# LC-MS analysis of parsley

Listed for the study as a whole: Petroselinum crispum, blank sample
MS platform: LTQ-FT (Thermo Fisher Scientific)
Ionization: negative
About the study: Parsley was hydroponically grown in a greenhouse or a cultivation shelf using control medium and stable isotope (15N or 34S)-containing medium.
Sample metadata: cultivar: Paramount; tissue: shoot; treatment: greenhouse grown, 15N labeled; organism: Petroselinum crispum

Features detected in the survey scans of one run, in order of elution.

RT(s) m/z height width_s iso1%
2819 811.1939 1.5e5 13 36
2821 1259.2938 3.6e5 13 55
2821 695.1463 1.5e5 13 31
2823 489.1981 1.3e5 17 24
2829 593.1502 4.8e6 22 25
2829 1187.3081 1.4e6 16 58
2829 1233.3104 7.2e5 14 54
2832 1009.3195 1.5e5 20 48
2841 595.1666 2.3e5 11 26
2841 667.1512 1.4e5 46 33
2841 613.2140 1.2e5 16 26
2843 479.2136 3.6e5 13 20
2846 491.2136 4.2e5 16 19
2846 465.1981 2.9e5 13 20
2846 419.1926 2.5e5 13 18
2846 911.4134 9.8e4 12 49
2848 1243.3005 1.9e5 18 56
2850 1069.3419 1.3e5 14 52
2852 1213.2901 1.0e5 18 62
2854 649.1399 4.9e6 15 28
2854 1299.2888 8.7e5 11 60
2854 545.1306 1.8e5 18 25
2856 605.1504 2.6e6 18 25
2856 1067.3266 9.9e4 13 48
2861 573.1831 1.5e5 18 25
2868 577.2872 1.1e5 16 29
2868 695.1462 1.0e5 13 28
2874 929.4240 1.1e5 26 41
2876 431.0981 1.5e6 15 18
2879 847.2666 2.9e5 13 34
2879 863.2040 2.0e5 11 45
2881 371.1714 2.5e5 15 16
2881 831.3291 1.6e5 13 37
2881 735.2137 1.4e5 13 35
2883 681.2708 1.3e5 13 31
2885 1081.2470 1.5e5 20 69
2887 467.2138 2.7e5 16 21
2887 1065.3107 2.5e5 19 43
2889 651.1560 1.2e6 12 27
2889 607.1666 4.7e5 10 25
2889 1067.3264 1.2e5 14 48
2892 605.1503 7.6e6 49 26
2892 1117.3626 1.8e5 12 53
2892 976.2225 1.2e5 44 10
2894 975.7204 2.9e5 44 -
2894 1301.7958 1.1e5 12 -
2901 651.1471 3.2e5 39 20
2904 1299.2806 1.1e7 22 64
2906 1299.9594 1.1e5 32 -
2914 1121.3008 1.3e5 23 56
2921 1299.7909 1.1e6 42 38
2924 974.2145 1.3e6 42 92
2927 649.1398 7.8e6 46 25
2927 1179.3418 1.2e5 12 56
2929 529.1933 1.9e5 14 23
2931 1065.3105 2.7e5 26 54
2933 989.2215 4.0e5 12 112
2933 1314.2940 2.7e5 11 158
2936 1329.2960 2.5e6 14 70
2936 1329.8013 3.9e5 10 39
2936 1004.2267 2.9e5 21 100
2936 719.1835 1.0e5 16 35
2938 1344.3051 2.5e5 19 159
2941 1359.3026 3.5e6 47 64
2941 635.1609 2.9e6 53 27
2943 1095.3202 5.5e5 19 50
2943 1359.8113 1.7e5 31 57
2943 371.1716 1.6e5 19 16
2943 831.3290 1.4e5 14 48
2947 625.3081 2.5e5 19 29
2957 1361.3129 9.5e5 44 34
2957 1359.2407 2.0e5 17 56
2959 1019.2318 1.8e5 33 98
2961 679.1502 7.1e6 47 28
2965 637.1772 1.3e5 15 28
2967 681.1665 3.9e5 12 30
2969 1107.2826 1.1e6 16 52
2971 681.2700 1.0e6 15 32
2971 383.1349 7.4e5 17 16
2971 855.2565 4.4e5 15 42
2971 1109.4028 2.0e5 13 61
2971 1361.4225 1.8e5 15 78
2974 1077.2744 1.6e5 19 51
2978 491.2137 1.6e5 15 21
2984 649.1404 1.2e6 58 28
2986 1415.3008 3.5e5 11 66
2991 1163.2757 1.2e5 14 58
2994 735.1400 1.1e7 20 35
2994 1103.2167 2.8e5 14 114
2994 587.1413 1.9e5 20 29
2994 1385.2915 1.6e5 24 63
2994 1060.2175 1.5e5 16 108
2994 1471.7923 9.6e4 14 253
2996 647.1607 2.9e6 20 30
2996 1471.2904 3.4e5 14 71
2996 565.2145 2.0e5 16 19
2998 521.2246 9.7e4 18 27
3000 511.1464 1.5e5 20 25
3004 605.1513 7.3e5 58 28
3004 663.1931 3.5e5 13 29
